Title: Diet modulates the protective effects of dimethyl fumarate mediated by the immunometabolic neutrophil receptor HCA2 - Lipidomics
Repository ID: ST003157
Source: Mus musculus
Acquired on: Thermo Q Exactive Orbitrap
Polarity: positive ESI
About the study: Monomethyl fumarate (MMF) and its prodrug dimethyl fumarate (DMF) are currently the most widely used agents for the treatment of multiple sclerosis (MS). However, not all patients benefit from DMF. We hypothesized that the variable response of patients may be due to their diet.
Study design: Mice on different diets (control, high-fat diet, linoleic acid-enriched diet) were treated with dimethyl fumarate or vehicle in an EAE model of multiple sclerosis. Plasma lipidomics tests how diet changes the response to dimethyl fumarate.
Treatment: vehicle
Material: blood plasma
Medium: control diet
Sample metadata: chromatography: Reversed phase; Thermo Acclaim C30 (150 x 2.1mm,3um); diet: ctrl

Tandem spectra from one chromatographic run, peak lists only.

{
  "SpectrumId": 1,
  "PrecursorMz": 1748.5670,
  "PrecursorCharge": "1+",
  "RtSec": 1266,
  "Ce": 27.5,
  "peaks": [[603.5393, 100], [577.5268, 96], [578.5262, 70], [403.5688, 49], [301.3201, 40], [400.0858, 38], [196.2509, 34], [230.4193, 33], [163.2333, 32], [208.2515, 31], [135.1165, 27]]
}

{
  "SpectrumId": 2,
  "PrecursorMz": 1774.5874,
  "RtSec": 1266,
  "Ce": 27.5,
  "peaks": [[603.5386, 100], [1590.8425, 48], [260.5712, 42], [780.8220, 40], [366.2535, 35], [240.1452, 34], [271.3210, 33], [231.6786, 31], [277.8459, 29], [242.0206, 29], [137.4220, 27]]
}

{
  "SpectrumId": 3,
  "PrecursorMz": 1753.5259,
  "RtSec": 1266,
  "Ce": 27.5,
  "peaks": [[893.7602, 100], [1015.2473, 96], [894.7634, 85], [859.5396, 76], [509.8244, 72], [309.5006, 69], [492.4193, 67], [545.6766, 66], [467.4923, 61], [203.0084, 59], [155.3744, 59], [271.8774, 54], [163.0349, 48]]
}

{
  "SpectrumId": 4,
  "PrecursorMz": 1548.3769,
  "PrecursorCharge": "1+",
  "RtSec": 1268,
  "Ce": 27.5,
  "peaks": [[577.5205, 100], [578.5237, 56], [551.5041, 54], [552.5095, 26], [239.2374, 8], [265.2532, 7], [668.5620, 6], [452.5085, 4], [305.8162, 4], [359.4041, 4], [152.6156, 3], [169.5421, 3], [132.8913, 3], [146.3259, 3], [120.3286, 3], [115.1638, 2], [151.3902, 2], [136.4662, 2], [114.5122, 2]]
}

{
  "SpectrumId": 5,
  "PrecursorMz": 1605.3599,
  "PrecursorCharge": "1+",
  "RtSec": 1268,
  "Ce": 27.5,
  "peaks": [[907.7770, 100], [908.7798, 96], [625.5200, 18], [603.5371, 10], [626.5188, 10], [1002.2487, 6], [1011.7503, 6], [529.5021, 6], [785.0603, 5], [474.8054, 5], [361.2668, 5], [259.1431, 4], [145.9767, 4]]
}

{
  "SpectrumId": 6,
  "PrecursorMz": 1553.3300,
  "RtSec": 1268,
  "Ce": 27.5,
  "peaks": [[856.7471, 100], [855.7432, 98], [577.5192, 23], [599.5021, 16], [1479.8322, 16], [1205.2068, 13], [961.3300, 12]]
}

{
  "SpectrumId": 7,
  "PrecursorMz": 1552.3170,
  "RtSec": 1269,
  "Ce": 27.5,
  "peaks": [[855.7429, 100], [599.5072, 18], [603.5309, 10], [577.5172, 10], [1111.3521, 10], [416.4486, 9], [909.2195, 8], [502.5027, 7], [389.1992, 6], [206.3249, 6], [260.0160, 5], [203.0571, 5], [282.5715, 5], [151.9958, 5], [125.8483, 4], [109.3091, 4], [150.9076, 4], [125.2702, 4], [115.1446, 3], [115.8561, 3]]
}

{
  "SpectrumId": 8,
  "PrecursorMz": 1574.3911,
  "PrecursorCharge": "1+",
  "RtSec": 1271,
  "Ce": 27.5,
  "peaks": [[603.5372, 100], [577.5197, 91], [970.3721, 78], [490.3052, 68], [1249.1678, 66], [996.9236, 65], [575.4231, 62], [687.7802, 59], [442.6179, 55], [163.4778, 37], [175.2733, 34], [135.7732, 32], [149.5293, 31], [118.3172, 27]]
}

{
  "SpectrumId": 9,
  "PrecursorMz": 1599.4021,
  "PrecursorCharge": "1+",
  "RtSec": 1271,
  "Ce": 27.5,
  "peaks": [[592.7239, 100], [909.8950, 97], [552.8087, 85], [345.7311, 72], [342.0109, 70], [136.1716, 58], [121.1010, 52]]
}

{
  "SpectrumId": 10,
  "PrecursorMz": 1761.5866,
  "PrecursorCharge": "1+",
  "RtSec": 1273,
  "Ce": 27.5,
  "peaks": [[603.5355, 100], [577.5233, 56], [604.5413, 50], [1002.0993, 38], [833.6447, 31], [435.2604, 25], [273.5600, 24], [290.4969, 22], [304.9363, 21], [218.5601, 21], [163.6954, 18]]
}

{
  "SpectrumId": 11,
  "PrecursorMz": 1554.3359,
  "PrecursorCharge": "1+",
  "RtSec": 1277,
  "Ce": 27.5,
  "peaks": [[881.7593, 100], [1020.9481, 12], [784.2396, 11], [625.5149, 11], [719.5342, 10], [743.0463, 10], [727.8452, 10], [426.3242, 9], [507.9342, 9], [665.2128, 9], [229.2863, 8], [281.2199, 7], [174.8733, 6], [131.9061, 5]]
}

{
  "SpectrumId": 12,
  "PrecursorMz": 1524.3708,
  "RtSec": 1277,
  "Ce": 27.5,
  "peaks": [[577.5209, 100], [1001.8793, 97], [1425.0582, 90], [1158.5508, 85], [551.5074, 79], [342.5003, 75], [1510.0802, 75], [291.8814, 74], [906.9775, 70], [432.2819, 65], [356.5689, 65], [109.8320, 65], [170.6245, 65], [918.6207, 65], [245.5668, 60]]
}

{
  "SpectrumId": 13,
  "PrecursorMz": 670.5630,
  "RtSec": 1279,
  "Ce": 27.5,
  "peaks": [[91.9527, 100], [242.4276, 27], [108.3340, 23], [566.2656, 23], [55.3396, 22], [122.2327, 22], [108.8595, 21], [98.3368, 20]]
}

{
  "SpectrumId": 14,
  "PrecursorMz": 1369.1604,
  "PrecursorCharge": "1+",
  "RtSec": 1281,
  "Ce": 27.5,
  "peaks": [[695.5760, 100], [696.5793, 97], [327.2302, 88], [328.2337, 25], [369.3506, 6], [370.3553, 3], [161.1328, 3], [147.1176, 2]]
}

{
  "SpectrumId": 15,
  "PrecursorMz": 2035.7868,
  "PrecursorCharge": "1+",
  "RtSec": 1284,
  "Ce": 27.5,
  "peaks": [[369.3524, 100], [147.1174, 13], [370.3562, 13], [161.1326, 12], [243.2116, 8], [175.1494, 6], [369.3984, 5], [149.1329, 5], [1374.6995, 5], [215.1799, 4], [233.2267, 4], [1649.9215, 3], [259.2435, 3], [287.2755, 3], [400.8107, 3], [163.1492, 3], [454.7204, 3], [298.3119, 3], [273.2608, 3], [480.3418, 3], [436.9389, 3], [165.1640, 3], [381.9186, 2], [257.2269, 2], [189.1645, 2], [177.7685, 2], [212.0127, 2], [144.6030, 2], [185.2507, 2]]
}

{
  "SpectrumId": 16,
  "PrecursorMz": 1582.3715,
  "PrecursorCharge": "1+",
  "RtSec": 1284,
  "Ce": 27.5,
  "peaks": [[909.7905, 100], [627.5336, 12], [605.5552, 8], [625.5140, 6], [883.7599, 6], [653.5468, 3], [603.5427, 3], [577.5219, 2], [599.5012, 2], [910.7942, 2]]
}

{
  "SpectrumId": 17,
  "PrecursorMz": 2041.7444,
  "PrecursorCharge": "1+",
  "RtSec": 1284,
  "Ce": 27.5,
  "peaks": [[695.5756, 100], [327.2303, 44], [696.5776, 25], [369.3553, 4], [1591.5846, 3], [328.2319, 3], [1715.1835, 2], [370.3593, 2], [147.1171, 2]]
}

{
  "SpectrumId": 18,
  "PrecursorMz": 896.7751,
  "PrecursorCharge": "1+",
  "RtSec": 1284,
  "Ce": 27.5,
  "peaks": [[896.7812, 100], [91.9495, 29], [599.5012, 24], [81.0701, 24], [95.0859, 23], [109.1015, 23], [71.0858, 17], [93.0700, 17], [121.1016, 17], [91.9547, 16], [85.1015, 13], [469.5495, 12], [69.0700, 11], [185.8750, 11], [399.4928, 11], [640.0568, 11], [67.0545, 10], [327.0628, 10], [278.9306, 10], [230.9415, 9], [83.0856, 9], [439.7500, 9]]
}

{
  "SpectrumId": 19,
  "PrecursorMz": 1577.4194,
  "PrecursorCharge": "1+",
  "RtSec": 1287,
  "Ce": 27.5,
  "peaks": [[589.0828, 100], [214.7081, 80], [176.5842, 76], [173.0283, 63], [138.6634, 59], [143.7614, 58], [164.1768, 57]]
}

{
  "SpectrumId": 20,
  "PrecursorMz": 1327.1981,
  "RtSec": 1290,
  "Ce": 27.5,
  "peaks": [[91.9537, 100], [383.3666, 95], [369.3535, 66], [91.9476, 59], [988.1978, 42], [917.4904, 39], [811.8024, 39], [710.0681, 38], [161.1327, 37], [779.6881, 36], [417.9540, 36], [394.3188, 35], [650.3645, 33]]
}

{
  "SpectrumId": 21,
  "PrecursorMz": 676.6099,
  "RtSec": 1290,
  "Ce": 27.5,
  "peaks": [[81.0701, 100], [95.0860, 93], [676.6093, 78], [97.1016, 51], [306.2508, 46], [67.0543, 45], [121.1016, 45], [109.1014, 44], [647.3703, 38], [163.1484, 37], [151.1486, 36], [91.9525, 34], [123.1178, 33], [114.0812, 30]]
}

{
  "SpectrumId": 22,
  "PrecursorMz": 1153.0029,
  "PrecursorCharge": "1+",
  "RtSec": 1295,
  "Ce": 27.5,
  "peaks": [[95.0863, 100], [599.5049, 99], [81.0704, 81], [91.9492, 73], [855.7422, 66], [91.9551, 59], [382.3286, 36], [795.2223, 34], [521.1464, 33], [391.9822, 33], [701.1427, 33], [115.0549, 33], [135.1164, 33], [121.1021, 31], [117.0624, 26]]
}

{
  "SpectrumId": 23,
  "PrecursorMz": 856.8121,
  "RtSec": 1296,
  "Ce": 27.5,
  "peaks": [[83.0858, 100], [97.1017, 95], [91.9491, 86], [559.5454, 80], [91.9552, 66], [95.0859, 61], [81.0702, 56], [69.0703, 41], [111.1171, 35], [181.9525, 33], [85.1019, 30], [402.1351, 29], [123.1172, 29], [79.0934, 27]]
}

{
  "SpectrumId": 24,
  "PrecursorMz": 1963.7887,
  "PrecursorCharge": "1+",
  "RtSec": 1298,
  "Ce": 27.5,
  "peaks": [[369.3527, 100], [370.3557, 13], [161.1330, 11], [147.1173, 10], [135.1172, 6], [243.2115, 6], [175.1486, 5], [259.2429, 4], [149.1329, 4], [215.1800, 4], [233.2269, 4], [287.2741, 3], [189.1642, 3], [203.1801, 3], [257.2272, 3], [247.2426, 2], [229.1960, 2], [219.2112, 2], [217.1954, 2], [273.2580, 2]]
}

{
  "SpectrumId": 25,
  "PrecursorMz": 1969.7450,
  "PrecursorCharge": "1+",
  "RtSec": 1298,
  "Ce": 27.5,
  "peaks": [[671.5759, 100], [303.2301, 34], [672.5790, 25], [369.3526, 7], [370.3555, 5], [304.2328, 3]]
}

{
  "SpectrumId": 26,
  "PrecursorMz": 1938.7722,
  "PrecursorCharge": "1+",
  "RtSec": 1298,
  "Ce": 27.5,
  "peaks": [[369.3524, 100], [370.3560, 14], [161.1333, 11], [147.1174, 11], [135.1166, 8], [243.2114, 5], [175.1486, 4], [259.2422, 4], [287.2729, 3], [149.1325, 3], [189.1638, 3], [247.2429, 3], [215.1802, 3], [257.2264, 3], [203.1809, 3], [233.2269, 3], [217.1962, 3], [911.0538, 2], [747.9500, 2], [743.0366, 2], [431.0171, 2], [273.2596, 2]]
}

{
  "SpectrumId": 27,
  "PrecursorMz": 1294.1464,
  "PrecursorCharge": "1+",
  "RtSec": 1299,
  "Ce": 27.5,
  "peaks": [[671.5762, 100], [303.2299, 41], [91.9532, 37], [369.3530, 11], [91.9469, 8], [370.3533, 8], [135.1173, 7], [371.3582, 7], [1277.6906, 5], [1086.7115, 5], [506.4660, 4], [219.2112, 4], [146.0881, 4], [90.9346, 4]]
}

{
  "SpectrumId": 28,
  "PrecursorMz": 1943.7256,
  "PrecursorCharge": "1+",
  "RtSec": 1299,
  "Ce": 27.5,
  "peaks": [[671.5754, 100], [303.2306, 34], [672.5819, 24], [369.3535, 19], [370.3566, 10], [645.5568, 4], [1226.4468, 4], [671.7615, 4], [697.5995, 4], [979.7943, 4], [370.7923, 4], [161.1333, 3], [200.1440, 3], [171.6387, 3], [166.6757, 2], [184.3827, 2], [178.6291, 2]]
}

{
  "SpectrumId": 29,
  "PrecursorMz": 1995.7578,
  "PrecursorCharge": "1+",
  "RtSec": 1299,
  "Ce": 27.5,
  "peaks": [[697.5914, 100], [671.5759, 80], [329.2463, 38], [303.2307, 26], [698.5866, 25], [672.5862, 25], [369.3530, 23], [383.3686, 21], [384.3725, 15], [370.3557, 14], [161.1330, 11], [695.5775, 8], [327.2327, 7], [1043.5646, 7], [696.5724, 7], [147.1171, 7], [1512.7150, 6], [773.4991, 6], [487.3798, 6], [721.9966, 5], [744.0359, 5], [373.6711, 5], [217.5918, 5], [311.4384, 5], [270.5476, 4], [149.1323, 4], [281.9007, 4], [254.4668, 4], [146.0625, 3], [142.5839, 3], [148.1218, 3]]
}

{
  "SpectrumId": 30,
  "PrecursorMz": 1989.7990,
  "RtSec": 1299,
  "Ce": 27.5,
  "peaks": [[369.3526, 100], [147.1167, 12], [370.3577, 10], [161.1329, 9], [287.2740, 6], [243.2108, 6], [701.6724, 6], [203.1794, 5], [1509.8630, 5], [567.0858, 5], [786.2738, 5], [773.1398, 5], [660.0084, 5], [233.2256, 5], [222.1426, 4], [192.3871, 4], [175.1490, 4], [229.1952, 4], [239.0949, 3], [149.1313, 3], [198.0990, 3], [241.3761, 3]]
}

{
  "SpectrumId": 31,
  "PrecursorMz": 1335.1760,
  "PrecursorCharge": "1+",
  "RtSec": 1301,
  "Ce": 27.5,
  "peaks": [[303.2300, 100], [671.5763, 75], [686.5949, 69], [685.5913, 65], [672.5795, 57], [304.2336, 21], [369.3538, 8], [161.1337, 6], [697.5915, 5], [303.2631, 5], [698.5927, 4], [384.3706, 4], [820.5912, 4], [109.1016, 4], [655.8925, 4], [370.3589, 4], [477.3741, 3], [149.1334, 3], [147.1182, 3], [329.2466, 3], [914.6166, 3], [412.2681, 3], [383.3738, 3], [95.0858, 3], [93.9796, 2]]
}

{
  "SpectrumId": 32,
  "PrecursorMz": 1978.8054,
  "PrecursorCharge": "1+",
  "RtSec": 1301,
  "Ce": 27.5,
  "peaks": [[369.3525, 100], [383.3678, 38], [161.1327, 14], [370.3557, 14], [147.1173, 12], [243.2114, 10], [149.1320, 5], [175.1481, 5], [384.3709, 5], [203.1796, 5], [215.1800, 5], [229.1956, 4], [233.2276, 4], [259.2429, 4], [247.2429, 4], [257.2270, 4], [189.1638, 4], [217.1954, 3], [287.2738, 3], [273.2575, 3], [163.1472, 3], [1483.2297, 3], [1938.9553, 2], [165.1634, 2]]
}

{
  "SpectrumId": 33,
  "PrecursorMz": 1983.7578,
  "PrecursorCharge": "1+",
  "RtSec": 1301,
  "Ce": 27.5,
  "peaks": [[671.5762, 100], [685.5919, 55], [303.2299, 54], [672.5810, 26], [686.5959, 12], [369.3523, 10], [370.3559, 6], [383.3702, 5], [697.5972, 5], [304.2335, 4], [329.2458, 3], [384.3719, 3], [147.1171, 3], [1019.3389, 3], [1076.1161, 2], [161.1329, 2], [246.7584, 2], [335.7303, 2], [280.5165, 2]]
}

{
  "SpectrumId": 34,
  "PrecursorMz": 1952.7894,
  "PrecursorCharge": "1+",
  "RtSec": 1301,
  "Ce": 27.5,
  "peaks": [[369.3525, 100], [370.3559, 14], [161.1332, 9], [147.1170, 9], [383.3695, 6], [135.1166, 6], [175.1483, 6], [149.1326, 5], [243.2113, 5], [257.2262, 4], [203.1801, 4], [287.2748, 4], [215.1797, 4], [259.2426, 3], [189.1642, 3], [233.2264, 3], [179.1798, 3], [817.2599, 3], [1565.7777, 3], [229.1951, 3], [217.1954, 3], [1446.3701, 3], [219.2107, 2], [557.1088, 2], [556.8234, 2]]
}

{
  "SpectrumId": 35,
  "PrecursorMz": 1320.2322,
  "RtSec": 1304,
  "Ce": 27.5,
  "peaks": [[671.5759, 100], [303.2301, 47], [369.3527, 12], [370.3549, 10], [135.1176, 5], [371.3634, 5], [397.3850, 5], [175.1489, 4], [161.1330, 4], [147.1170, 4], [149.1329, 4], [384.3721, 4], [123.1174, 4], [109.1017, 4], [91.9543, 3], [95.0857, 3], [111.1170, 3], [91.9486, 3], [151.1482, 2], [215.1807, 2], [219.2119, 2], [257.2270, 2], [97.1015, 2], [295.2955, 2]]
}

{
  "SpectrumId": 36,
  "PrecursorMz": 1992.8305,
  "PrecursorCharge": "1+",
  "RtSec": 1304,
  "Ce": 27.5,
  "peaks": [[369.3525, 100], [397.3835, 53], [370.3562, 25], [161.1325, 18], [147.1170, 14], [175.1485, 13], [383.3689, 12], [757.5334, 11], [243.2126, 10], [189.1641, 10], [1318.5765, 10], [398.3904, 9], [1273.0607, 9], [1248.2504, 9], [1097.4868, 8], [256.1200, 6], [261.2584, 6], [171.3327, 6], [146.2702, 5]]
}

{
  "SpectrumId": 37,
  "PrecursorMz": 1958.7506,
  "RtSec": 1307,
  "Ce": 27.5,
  "peaks": [[369.3527, 100], [370.3559, 14], [161.1326, 11], [147.1167, 10], [243.2115, 6], [175.1480, 6], [233.2269, 5], [149.1326, 5], [135.1169, 5], [681.6390, 5], [259.2426, 4], [680.6340, 4], [305.2458, 4], [287.2745, 4], [1789.8336, 4], [674.5933, 4], [1928.4976, 4], [215.1802, 3], [1419.3707, 3], [1031.9529, 3], [247.2431, 3], [769.1581, 3], [667.2392, 3], [257.2280, 3], [203.1789, 3], [189.1644, 3], [433.1931, 3], [456.1295, 3], [549.6659, 3], [273.2575, 2], [163.1482, 2], [266.6582, 2]]
}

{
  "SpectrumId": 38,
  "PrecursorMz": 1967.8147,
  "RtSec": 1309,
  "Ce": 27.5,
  "peaks": [[369.3523, 100], [1695.1410, 8], [1048.4698, 8], [713.9040, 7], [161.1333, 7], [815.5723, 7], [147.1167, 7], [243.2125, 6], [135.1172, 6], [200.8688, 5], [213.1487, 5], [282.3600, 5], [197.7132, 4], [152.6996, 4]]
}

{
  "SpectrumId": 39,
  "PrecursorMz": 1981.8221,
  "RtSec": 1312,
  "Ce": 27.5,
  "peaks": [[369.3526, 100], [370.3558, 92], [673.5914, 77], [680.6353, 34], [371.3592, 33], [305.2457, 26], [147.1172, 17], [161.1329, 16], [312.2897, 10], [175.1486, 9], [243.2112, 8], [149.1330, 7], [162.1362, 6], [259.2432, 6], [372.3633, 6], [215.1800, 6], [233.2267, 5], [148.1209, 5], [189.1640, 5], [287.2732, 5], [257.2270, 5], [674.5961, 5], [203.1802, 5], [679.6271, 4], [247.2433, 4], [136.1208, 4], [244.2149, 4], [260.2462, 4], [229.1958, 4], [176.1513, 3], [288.2774, 3], [165.1638, 3], [216.1827, 3], [258.2310, 3], [248.2457, 3], [179.1795, 3]]
}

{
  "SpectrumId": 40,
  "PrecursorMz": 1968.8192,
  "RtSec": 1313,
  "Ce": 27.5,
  "peaks": [[369.3523, 100], [147.1166, 13], [161.1329, 9], [370.3560, 7], [257.2263, 5], [215.1798, 5], [1190.7792, 5], [243.2103, 5], [1792.0610, 5], [135.1165, 5], [1726.0778, 5], [175.1473, 4], [259.2404, 4], [467.5605, 4], [292.6217, 4], [203.1806, 4], [189.1638, 3], [229.1964, 3], [233.2269, 3], [168.1072, 3], [149.1334, 3], [205.2707, 3], [177.1639, 3], [159.1165, 3], [193.1955, 2], [161.8280, 2], [146.1785, 2]]
}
